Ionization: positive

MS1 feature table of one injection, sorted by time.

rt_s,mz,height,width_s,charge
858,223.991,2.7e1,3,-
858,816.379,2.1e1,4,-
858,142.991,2.0e1,5,-
859,184.984,6.7e1,25,-
859,625.312,3.3e1,3,-
859,355.281,3.2e1,3,-
860,141.971,4.7e1,5,-
860,655.392,4.4e1,3,-
860,574.380,3.7e1,5,-
860,337.270,3.3e1,3,-
860,454.434,1.3e1,7,-
860,395.260,1.2e1,4,-
860,673.403,7.1e1,4,-
860,317.207,4.4e1,4,-
860,582.406,3.9e1,4,-
860,639.384,2.6e1,5,-
860,167.099,2.4e1,3,-
860,343.218,1.6e1,4,-
861,143.961,5.9e1,6,-
861,597.388,3.4e1,6,-
861,365.244,3.0e1,4,-
861,538.522,2.0e1,11,-
861,452.412,1.8e1,3,-
861,568.568,1.6e1,4,-
861,674.666,1.2e1,5,-
861,449.251,3.0e1,5,-
861,443.325,2.1e1,5,-
861,113.965,1.5e1,6,-
862,145.953,3.0e1,7,-
862,117.959,1.8e1,4,-
862,100.012,1.7e1,8,-
862,110.018,1.6e1,8,-
862,241.885,2.2e1,4,-
863,622.622,1.6e1,5,-
863,143.067,1.2e1,11,-
863,494.454,2.2e1,4,-
863,291.602,2.0e1,6,-
863,711.450,1.5e1,3,-
863,709.093,1.3e1,4,-
863,521.209,1.2e1,7,-
